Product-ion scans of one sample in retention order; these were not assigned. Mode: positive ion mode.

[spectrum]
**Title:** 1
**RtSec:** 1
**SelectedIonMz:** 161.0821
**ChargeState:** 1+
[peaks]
54.034;99, 64.035;254
67.030;42, 68.050;424
69.045;79, 79.030;97
92.050;97, 93.045;628
94.040;29, 94.053;35
95.061;255, 96.045;252
107.061;28, 108.056;76
111.056;107, 119.061;207
120.056;857, 121.064;301
134.071;185, 136.050;36
161.082;1000

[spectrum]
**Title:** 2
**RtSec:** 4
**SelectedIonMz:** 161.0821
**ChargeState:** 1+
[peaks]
54.034;128, 66.034;38
67.030;37, 68.050;356
69.045;90, 79.030;116
92.050;111, 93.045;729
95.061;204, 96.045;236
107.061;78, 108.056;102
111.055;98, 119.061;194
120.056;899, 121.064;315
134.072;210, 136.050;38
161.082;1000

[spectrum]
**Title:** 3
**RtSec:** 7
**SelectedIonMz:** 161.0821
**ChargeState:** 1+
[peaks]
54.035;118, 66.034;29
67.030;54, 68.050;303
69.045;84, 79.030;123
92.050;104, 93.045;690
94.040;30, 94.053;38
95.061;211, 96.045;221
107.060;46, 108.056;72
111.056;82, 119.060;218
120.056;785, 121.064;240
134.071;219, 136.051;57
161.082;1000

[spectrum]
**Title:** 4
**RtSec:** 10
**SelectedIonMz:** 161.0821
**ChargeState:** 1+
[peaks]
54.035;143, 67.030;77
68.050;401, 69.045;81
79.030;177, 92.050;94
93.045;683, 95.061;208
96.045;279, 105.045;26
107.060;66, 108.056;81
111.056;77, 119.061;190
120.056;830, 121.064;305
134.071;216, 161.082;1000

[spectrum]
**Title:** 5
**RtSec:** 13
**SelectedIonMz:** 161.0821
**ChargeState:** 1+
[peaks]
54.035;112, 67.030;52
68.050;372, 69.045;83
79.030;114, 92.050;89
93.045;595, 95.061;195
96.045;226, 105.045;47
107.060;51, 108.056;73
111.055;94, 119.060;214
120.056;816, 121.064;304
134.071;164, 136.050;25
161.082;1000

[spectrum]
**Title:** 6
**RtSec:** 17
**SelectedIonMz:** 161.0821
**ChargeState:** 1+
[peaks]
54.035;150, 67.030;76
68.050;397, 69.045;90
79.030;160, 92.050;134
93.045;740, 95.061;242
96.045;293, 107.061;57
108.056;93, 111.055;100
119.061;228, 120.056;936
121.064;288, 134.071;187
161.082;1000

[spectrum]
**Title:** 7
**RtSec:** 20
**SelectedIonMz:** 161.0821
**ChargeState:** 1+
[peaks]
54.034;161, 67.029;65
68.050;348, 69.045;108
79.029;81, 92.050;109
93.045;599, 95.061;244
96.045;235, 107.060;63
108.056;35, 111.055;94
119.061;242, 120.056;863
121.064;263, 134.071;164
161.082;1000

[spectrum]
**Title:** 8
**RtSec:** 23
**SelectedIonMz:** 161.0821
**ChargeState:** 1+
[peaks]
54.035;124, 67.030;45
68.050;384, 69.045;72
79.030;118, 92.050;88
93.045;655, 95.061;147
96.045;227, 105.045;31
107.060;33, 108.056;40
111.055;66, 119.060;193
120.056;825, 121.064;280
134.071;152, 136.050;34
161.082;1000

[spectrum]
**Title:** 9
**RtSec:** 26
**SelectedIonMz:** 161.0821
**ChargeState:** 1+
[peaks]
54.035;155, 66.034;28
67.030;69, 68.050;355
69.045;77, 79.030;132
80.050;31, 92.050;81
93.045;648, 94.053;32
95.061;176, 96.045;225
105.045;31, 107.061;76
108.056;82, 111.056;115
119.061;215, 120.056;849
121.064;313, 134.071;219
161.082;1000

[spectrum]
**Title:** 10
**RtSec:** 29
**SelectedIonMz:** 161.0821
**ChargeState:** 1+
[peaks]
54.035;133, 66.034;27
67.030;79, 68.050;351
69.045;92, 79.029;131
92.050;103, 93.045;596
94.053;41, 95.061;205
96.045;252, 105.045;34
107.061;73, 108.056;92
111.055;43, 119.060;205
120.056;885, 121.064;270
134.071;163, 161.082;1000

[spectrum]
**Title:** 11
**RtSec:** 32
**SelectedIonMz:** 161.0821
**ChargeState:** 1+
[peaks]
54.035;87, 65.017;28
66.034;29, 67.030;40
68.050;290, 69.045;82
79.030;144, 92.050;88
93.045;599, 95.061;206
96.045;232, 105.045;34
107.060;71, 108.056;29
111.056;113, 119.060;209
120.056;821, 121.064;259
134.071;190, 144.055;28
161.082;1000

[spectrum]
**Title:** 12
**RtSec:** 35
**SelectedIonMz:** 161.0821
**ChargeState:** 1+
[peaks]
54.034;117, 66.034;26
67.030;41, 68.050;329
69.045;77, 79.030;113
80.050;25, 92.050;96
93.045;605, 95.061;242
96.045;205, 105.045;28
107.061;33, 108.056;43
111.055;89, 119.061;225
120.056;810, 121.064;256
134.071;216, 136.051;27
161.082;1000

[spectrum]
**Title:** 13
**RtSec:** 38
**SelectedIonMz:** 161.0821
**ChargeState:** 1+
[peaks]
52.019;24, 54.035;137
67.030;97, 68.050;346
69.045;94, 78.035;31
79.030;139, 80.050;28
92.050;87, 93.045;705
95.061;208, 96.045;255
107.061;24, 108.056;55
111.056;52, 119.060;173
120.056;797, 121.064;279
134.071;198, 161.082;1000

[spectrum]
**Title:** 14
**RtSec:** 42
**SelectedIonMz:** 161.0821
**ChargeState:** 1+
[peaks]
54.034;123, 66.034;31
67.030;41, 68.050;319
69.045;81, 79.029;129
80.050;25, 92.050;97
93.045;716, 94.040;27
94.053;37, 95.061;180
96.045;277, 108.056;36
110.061;25, 111.055;85
119.061;197, 120.056;818
121.064;317, 134.071;149
144.055;29, 161.082;1000

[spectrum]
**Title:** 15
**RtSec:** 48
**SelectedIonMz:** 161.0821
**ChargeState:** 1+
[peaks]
54.035;141, 67.030;85
68.050;453, 69.045;40
78.035;33, 79.030;135
92.050;108, 93.045;736
94.040;33, 94.053;35
95.061;171, 96.045;240
107.060;52, 108.056;93
111.056;50, 119.061;196
120.056;822, 121.064;309
134.071;174, 161.082;1000

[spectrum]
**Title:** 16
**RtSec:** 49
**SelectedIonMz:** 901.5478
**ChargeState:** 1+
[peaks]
69.070;43, 473.193;42
499.213;240, 500.211;40
501.233;43, 517.224;207
518.228;58, 527.209;56
529.224;240, 530.228;38
535.235;55, 545.219;1000
546.222;191, 555.202;77
563.228;42, 573.213;252
574.215;58, 605.239;128

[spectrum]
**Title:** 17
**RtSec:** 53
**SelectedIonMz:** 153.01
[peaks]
61.011;209, 63.007;199
70.942;64, 71.930;99
72.938;125, 79.022;535
90.948;73, 101.014;359
107.050;75, 109.011;624
111.969;108, 114.003;101
118.016;138, 122.942;141
123.008;1000, 130.966;112
132.014;63, 134.956;64
137.929;92, 141.016;194
148.977;184, 150.951;108

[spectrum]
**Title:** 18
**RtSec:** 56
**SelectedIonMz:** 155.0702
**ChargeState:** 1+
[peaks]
67.055;50, 72.938;245
79.055;45, 81.070;285
85.065;44, 90.948;70
91.055;294, 93.034;32
93.070;150, 95.050;95
109.065;488, 111.044;78
113.964;453, 119.049;789
120.053;45, 124.937;35
127.039;33, 127.075;31
131.974;112, 137.060;1000
138.063;54, 155.070;687

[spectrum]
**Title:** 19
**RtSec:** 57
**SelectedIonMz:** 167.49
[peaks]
61.011;225, 62.019;50
62.991;163, 71.930;101
72.938;100, 78.014;242
79.022;537, 88.953;45
89.940;59, 90.948;161
114.986;65, 115.984;51
116.909;172, 123.991;46
134.920;1000, 134.956;107
139.000;48, 141.016;51
143.967;69, 150.951;128
152.930;297, 157.011;362

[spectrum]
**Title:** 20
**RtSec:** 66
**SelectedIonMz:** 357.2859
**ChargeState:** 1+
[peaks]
64.083;38, 96.081;157
113.108;55, 114.091;955
131.118;326, 209.165;241
226.191;83, 227.175;1000
228.179;67, 244.202;543
245.205;42, 322.249;110
339.275;132, 340.259;304
341.261;30, 357.286;458

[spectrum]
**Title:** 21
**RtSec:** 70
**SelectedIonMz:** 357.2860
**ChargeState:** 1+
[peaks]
96.081;135, 113.108;50
114.092;891, 131.118;302
209.165;242, 226.191;84
227.175;1000, 228.179;58
244.202;544, 245.205;38
322.249;123, 339.276;145
340.259;353, 341.262;39
357.286;478

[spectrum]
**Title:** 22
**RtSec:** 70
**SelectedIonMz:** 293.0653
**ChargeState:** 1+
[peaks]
85.029;405, 159.044;883
187.039;833, 191.034;249
191.070;238, 193.049;486
195.029;375, 204.042;267
205.049;330, 215.034;709
216.041;298, 217.049;235
219.065;1000, 221.044;857
229.049;198, 232.037;229
233.044;310, 243.029;181
247.060;967, 263.055;494
275.055;459, 293.065;322

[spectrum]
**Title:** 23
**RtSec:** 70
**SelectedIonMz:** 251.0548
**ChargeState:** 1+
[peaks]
119.049;63, 145.028;49
147.044;116, 149.060;41
162.031;38, 173.023;86
175.039;188, 177.054;355
190.026;66, 191.034;253
192.040;37, 205.049;1000
206.053;81, 218.021;32
219.029;364, 233.044;668
234.048;53

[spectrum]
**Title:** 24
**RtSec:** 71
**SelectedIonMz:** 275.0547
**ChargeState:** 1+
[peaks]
55.019;88, 131.049;203
159.044;1000, 176.047;157
177.054;140, 179.034;171
187.039;951, 191.070;267
204.042;325, 205.049;526
207.029;102, 215.034;435
216.041;253, 219.065;886
229.049;247, 232.036;237
233.044;510, 243.029;111
247.060;509, 257.044;188
260.031;157, 275.055;446

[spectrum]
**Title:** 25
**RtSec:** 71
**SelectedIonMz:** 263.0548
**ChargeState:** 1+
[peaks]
55.019;62, 147.044;226
153.055;64, 161.060;85
175.039;366, 179.070;61
180.005;72, 189.055;144
192.042;100, 193.050;91
195.029;1000, 196.032;67
202.026;124, 203.034;78
207.065;140, 217.049;270
220.037;115, 227.034;117
230.021;177, 235.060;171
245.044;433, 263.055;108

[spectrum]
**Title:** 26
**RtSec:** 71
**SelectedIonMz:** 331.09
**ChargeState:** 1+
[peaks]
85.029;283, 160.047;278
177.018;270, 178.022;430
181.050;755, 182.053;1000
191.034;395, 192.037;497
194.053;329, 196.032;388
198.048;475, 205.049;303
206.053;615, 210.048;392
220.068;637, 222.048;626
233.043;262, 234.048;861
246.048;426, 248.063;526
264.058;450, 276.058;278

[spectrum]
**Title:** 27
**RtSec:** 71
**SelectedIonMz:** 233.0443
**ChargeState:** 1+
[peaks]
145.028;36, 149.060;40
162.031;138, 173.023;87
176.047;34, 177.055;274
190.026;232, 205.049;1000
206.053;93, 218.021;110
233.044;560

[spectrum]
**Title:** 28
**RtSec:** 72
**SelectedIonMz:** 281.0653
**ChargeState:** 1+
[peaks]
97.029;77, 147.044;188
153.054;135, 175.039;579
179.034;215, 179.070;122
189.055;68, 192.041;94
193.049;282, 195.029;132
197.044;1000, 203.034;63
205.049;97, 207.065;450
217.049;146, 219.065;81
221.044;116, 227.034;80
230.021;53, 235.060;477
245.044;335, 263.055;328

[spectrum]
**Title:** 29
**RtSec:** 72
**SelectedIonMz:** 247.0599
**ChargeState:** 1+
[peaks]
131.049;224, 159.044;971
160.047;65, 171.044;34
176.047;197, 177.054;97
179.034;73, 186.031;46
187.039;1000, 188.043;84
191.070;249, 201.054;65
203.033;38, 204.042;413
205.049;189, 215.034;705
216.038;68, 219.065;966
220.068;79, 229.050;142
232.036;333, 247.060;629

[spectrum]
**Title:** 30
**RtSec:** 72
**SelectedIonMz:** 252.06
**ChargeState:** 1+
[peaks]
119.049;76, 145.028;48
147.044;140, 149.060;60
162.031;55, 163.039;34
173.023;86, 175.039;204
176.042;51, 177.055;381
178.058;85, 190.026;86
191.034;260, 192.038;79
205.049;1000, 206.053;290
218.021;32, 219.029;349
220.032;95, 233.044;644
234.048;215

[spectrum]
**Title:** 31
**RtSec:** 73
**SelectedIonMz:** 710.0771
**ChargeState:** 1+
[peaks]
221.044;170, 264.979;60
266.959;116, 279.966;91
280.974;66, 281.982;135
287.971;99, 303.967;85
305.982;58, 306.953;67
307.961;102, 315.966;133
318.953;59, 321.977;877
322.984;1000, 333.976;361
334.984;476, 339.988;95
352.994;70, 400.009;187
401.017;94, 418.019;502

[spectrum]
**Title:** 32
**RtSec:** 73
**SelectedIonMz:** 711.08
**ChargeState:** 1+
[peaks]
209.045;58, 221.045;92
264.979;61, 266.959;71
280.974;71, 281.983;74
282.989;73, 287.972;57
307.961;107, 315.966;57
319.961;71, 321.977;394
322.985;1000, 323.988;121
333.977;158, 334.985;487
335.990;71, 352.996;66
364.995;57, 401.016;76
418.020;211, 419.024;64

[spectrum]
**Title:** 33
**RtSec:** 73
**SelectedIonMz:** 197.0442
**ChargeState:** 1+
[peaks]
118.925;37, 123.044;32
151.039;499, 179.034;1000
180.038;56, 182.021;112
197.045;830

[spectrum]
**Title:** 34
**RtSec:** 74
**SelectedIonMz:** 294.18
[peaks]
85.029;91, 159.044;154
160.048;83, 187.039;143
188.042;82, 191.071;45
193.050;102, 195.029;71
205.049;69, 215.034;113
216.039;99, 219.065;137
220.068;116, 221.045;135
222.048;97, 233.043;65
247.060;112, 248.064;127
263.055;65, 264.059;61
276.059;63, 294.179;1000

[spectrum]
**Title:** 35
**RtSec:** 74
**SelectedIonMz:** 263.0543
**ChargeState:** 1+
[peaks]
55.019;65, 147.044;213
153.055;72, 161.060;76
175.039;329, 179.070;73
180.005;68, 189.055;147
192.042;88, 193.050;95
195.029;1000, 196.032;62
202.026;88, 203.034;67
207.065;151, 217.050;247
220.037;104, 227.034;132
230.021;188, 235.060;182
245.044;423, 263.055;109

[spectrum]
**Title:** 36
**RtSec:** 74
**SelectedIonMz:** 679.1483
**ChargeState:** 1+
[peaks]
291.033;62, 309.044;214
321.045;64, 325.175;54
351.069;1000, 448.785;46
490.029;53, 512.765;48
626.032;52, 651.044;48

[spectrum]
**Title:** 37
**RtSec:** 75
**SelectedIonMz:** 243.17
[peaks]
79.022;32, 85.065;410
113.060;294, 114.092;1000
115.095;33, 131.118;142
208.134;35

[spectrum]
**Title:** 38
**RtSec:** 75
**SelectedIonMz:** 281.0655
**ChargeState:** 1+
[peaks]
97.029;89, 147.044;183
153.054;154, 153.100;89
175.039;542, 179.034;243
179.070;153, 192.042;102
193.050;332, 195.029;139
197.044;1000, 203.033;64
205.049;119, 207.065;439
217.050;153, 219.065;82
220.037;74, 221.044;96
227.035;89, 235.060;503
245.044;336, 263.055;352

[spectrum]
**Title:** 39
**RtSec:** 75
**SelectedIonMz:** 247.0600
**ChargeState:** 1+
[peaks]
131.049;213, 159.044;1000
160.047;67, 168.917;70
176.047;161, 177.054;108
179.034;69, 185.965;85
186.928;154, 187.039;957
188.043;90, 191.070;220
201.054;56, 204.042;412
205.049;187, 215.034;686
216.038;65, 219.065;902
220.068;89, 229.050;105
232.037;339, 247.060;584

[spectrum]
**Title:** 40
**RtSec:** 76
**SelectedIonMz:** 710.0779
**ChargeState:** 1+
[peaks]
208.036;63, 209.044;61
221.044;178, 233.045;59
266.959;89, 279.966;108
280.974;73, 281.982;151
287.972;93, 303.967;92
307.962;106, 315.965;102
319.963;68, 321.977;920
322.985;1000, 333.977;381
334.984;500, 339.987;113
363.987;65, 400.008;148
401.017;73, 418.019;500

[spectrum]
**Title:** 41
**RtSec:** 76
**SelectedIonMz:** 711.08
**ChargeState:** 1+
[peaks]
209.044;94, 221.044;99
264.980;55, 266.958;72
279.967;66, 280.975;70
281.982;107, 282.990;94
307.960;112, 319.960;68
321.977;415, 322.984;1000
323.987;143, 333.978;153
334.984;514, 335.987;60
352.995;73, 364.993;99
400.007;62, 401.016;86
418.019;243, 419.022;74

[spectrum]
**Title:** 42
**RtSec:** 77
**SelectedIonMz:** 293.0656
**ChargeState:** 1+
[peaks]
85.029;371, 159.044;838
187.039;692, 191.034;246
191.070;214, 193.050;492
195.029;342, 204.042;228
205.050;323, 215.034;771
216.041;246, 217.050;258
219.065;1000, 221.044;881
229.049;208, 232.036;199
233.044;282, 243.029;177
247.060;895, 263.055;448
275.055;381, 293.066;265

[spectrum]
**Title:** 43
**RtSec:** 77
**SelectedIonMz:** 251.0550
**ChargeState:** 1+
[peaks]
119.049;68, 145.028;55
147.044;128, 149.059;40
162.031;39, 173.023;72
175.039;200, 177.055;350
190.026;61, 191.034;260
192.041;42, 205.050;1000
206.053;90, 219.029;340
220.032;34, 233.044;679
234.048;54

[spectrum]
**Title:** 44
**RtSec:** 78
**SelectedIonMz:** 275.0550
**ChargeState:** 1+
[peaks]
55.019;77, 131.049;163
159.044;1000, 176.047;174
177.055;140, 179.034;171
187.039;850, 191.070;215
204.042;328, 205.050;520
207.029;78, 215.034;467
216.041;232, 219.065;806
229.050;195, 232.036;285
233.044;555, 243.028;129
247.060;419, 257.044;182
260.031;824, 275.055;619

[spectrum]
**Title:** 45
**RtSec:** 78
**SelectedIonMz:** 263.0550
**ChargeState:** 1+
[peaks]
55.019;66, 79.022;72
119.049;69, 147.044;175
161.060;87, 174.031;70
175.039;335, 180.005;80
189.055;138, 192.042;72
193.049;99, 195.029;1000
196.032;59, 202.026;101
207.065;151, 217.049;268
220.036;90, 227.034;111
230.021;177, 235.060;159
245.044;414, 263.055;95

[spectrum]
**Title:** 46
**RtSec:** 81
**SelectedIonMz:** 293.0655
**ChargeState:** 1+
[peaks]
85.029;443, 159.044;797
177.055;178, 187.039;787
191.034;225, 191.070;192
193.049;489, 195.029;357
203.033;164, 205.050;284
215.034;776, 216.041;260
217.049;245, 219.065;1000
221.044;872, 232.036;214
233.043;218, 247.060;873
260.032;176, 263.055;431
275.055;434, 293.066;267

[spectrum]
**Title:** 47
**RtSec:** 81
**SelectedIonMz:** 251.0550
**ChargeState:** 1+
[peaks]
119.049;67, 145.028;49
147.044;129, 149.060;48
162.031;39, 173.023;90
175.039;207, 177.055;360
190.025;57, 191.034;287
192.040;35, 205.049;1000
206.053;69, 218.020;38
219.029;409, 233.044;740
234.048;63

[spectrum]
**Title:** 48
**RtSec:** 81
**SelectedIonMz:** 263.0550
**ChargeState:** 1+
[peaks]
79.022;141, 119.049;63
147.044;204, 153.054;91
161.060;82, 175.039;337
179.071;74, 180.006;76
189.055;145, 192.041;84
193.049;115, 195.029;1000
202.026;115, 203.034;80
207.065;174, 217.050;271
220.036;125, 227.034;116
230.021;204, 235.060;184
245.044;430, 263.054;102

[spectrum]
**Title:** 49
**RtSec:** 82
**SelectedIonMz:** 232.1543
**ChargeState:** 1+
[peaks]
55.055;53, 69.070;31
96.081;44, 101.060;56
114.091;1000, 115.076;40
115.095;37, 132.102;190
177.055;33, 205.049;144
214.144;221

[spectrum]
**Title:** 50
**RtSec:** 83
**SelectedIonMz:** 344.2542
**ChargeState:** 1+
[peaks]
89.060;67, 96.081;54
114.092;1000, 131.118;184
227.175;356, 228.159;128
244.202;127, 326.243;145
327.226;123

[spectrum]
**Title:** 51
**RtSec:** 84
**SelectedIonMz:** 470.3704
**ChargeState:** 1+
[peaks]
96.081;227, 113.107;81
114.091;1000, 131.118;227
209.165;437, 226.191;196
227.175;858, 228.160;117
228.179;82, 244.202;478
245.205;38, 322.249;332
323.256;45, 339.276;150
340.259;434, 357.286;528
358.290;65, 435.331;50
452.360;200, 453.343;240
454.347;48, 470.370;455

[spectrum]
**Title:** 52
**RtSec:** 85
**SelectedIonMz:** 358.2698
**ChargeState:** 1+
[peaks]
69.070;35, 96.081;127
114.092;1000, 115.076;32
115.095;34, 131.118;53
132.102;128, 209.165;123
227.175;371, 228.159;730
229.163;34, 245.186;341
322.249;55, 340.260;146
341.242;182, 358.270;217

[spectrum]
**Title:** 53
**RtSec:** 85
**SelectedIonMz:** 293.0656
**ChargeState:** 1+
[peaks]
85.029;382, 159.044;827
187.039;630, 191.034;213
191.071;122, 193.050;434
195.029;310, 204.042;121
205.050;353, 209.045;239
215.034;523, 216.042;243
217.049;263, 219.065;1000
221.044;1000, 229.050;105
233.045;333, 243.029;217
247.060;797, 263.055;411
275.055;466, 293.066;250

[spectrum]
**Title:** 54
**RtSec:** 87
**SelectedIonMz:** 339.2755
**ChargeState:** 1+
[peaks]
69.070;18, 96.081;108
113.108;33, 114.091;273
131.118;22, 209.165;81
226.191;37, 227.175;130
322.249;28, 339.275;1000

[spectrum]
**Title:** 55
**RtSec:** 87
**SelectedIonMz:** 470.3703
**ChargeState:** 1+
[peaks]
96.081;225, 114.091;1000
131.118;209, 209.165;490
226.191;238, 227.175;881
228.159;122, 228.180;33
244.202;478, 322.249;300
339.274;131, 340.259;455
341.263;32, 357.286;530
452.361;239, 453.343;312
454.346;41, 470.370;557

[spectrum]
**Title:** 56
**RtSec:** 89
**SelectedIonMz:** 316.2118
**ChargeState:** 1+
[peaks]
62.061;78, 81.070;71
102.092;1000, 115.039;56
123.117;235, 128.107;54
316.210;56

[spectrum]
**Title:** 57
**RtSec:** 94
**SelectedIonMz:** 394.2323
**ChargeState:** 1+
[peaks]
182.868;11, 266.183;245
266.208;13, 267.189;13
274.910;10, 350.289;9
370.905;10, 394.232;1000

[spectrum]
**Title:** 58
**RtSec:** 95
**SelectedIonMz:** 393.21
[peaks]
56.035;8, 71.086;12
76.874;8, 79.022;10
148.902;8, 149.023;111
150.027;53, 198.142;10
266.114;8, 266.183;138
294.013;8, 393.209;1000

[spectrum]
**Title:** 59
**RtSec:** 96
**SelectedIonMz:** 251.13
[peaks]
61.011;64, 103.102;48
118.961;42, 147.044;79
173.023;59, 175.038;107
177.054;377, 178.058;44
191.034;290, 205.049;1000
206.054;78, 219.028;360
233.045;634

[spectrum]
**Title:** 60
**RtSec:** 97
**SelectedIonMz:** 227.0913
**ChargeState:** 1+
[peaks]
73.029;378, 114.091;110
123.044;64, 140.047;411
142.950;31, 155.070;335
167.003;131, 181.049;1000
182.052;64, 209.081;159

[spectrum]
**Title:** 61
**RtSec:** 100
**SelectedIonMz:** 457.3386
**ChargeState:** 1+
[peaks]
96.081;96, 114.092;1000
131.118;116, 195.149;40
209.165;69, 226.191;70
227.175;405, 228.159;214
228.178;30, 244.202;168
322.249;39, 327.229;81
340.259;140, 357.287;75
439.328;180, 440.315;71

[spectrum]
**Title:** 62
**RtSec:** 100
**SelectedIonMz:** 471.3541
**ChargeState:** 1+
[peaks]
96.081;210, 113.108;78
114.091;1000, 115.095;36
132.102;138, 209.165;439
226.191;118, 227.175;563
228.159;798, 229.163;56
245.186;454, 322.249;277
323.253;42, 340.259;288
341.243;393, 342.246;49
358.270;512, 359.274;62
435.331;50, 453.344;342
454.332;139, 471.354;529

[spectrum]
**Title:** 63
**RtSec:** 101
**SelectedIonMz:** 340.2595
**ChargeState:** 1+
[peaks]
69.070;126, 79.055;38
96.081;718, 113.108;294
114.092;763, 115.075;49
209.165;1000, 210.168;82
226.191;100, 227.175;412
228.159;104, 228.179;35
322.249;329, 340.260;585

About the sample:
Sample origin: Euphorbiaceae
Instrument: Q-Exactive Plus
Preparation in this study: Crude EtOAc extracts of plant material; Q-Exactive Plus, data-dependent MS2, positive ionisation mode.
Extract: ethyl acetate
Material: plant crude extract
Method: Q-Exactive Plus, ddMS2, positive mode
Setting: New Caledonia
Data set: New Caledonian Euphorbiaceae part1
Keywords: euphorbiaceae, new-caledonia
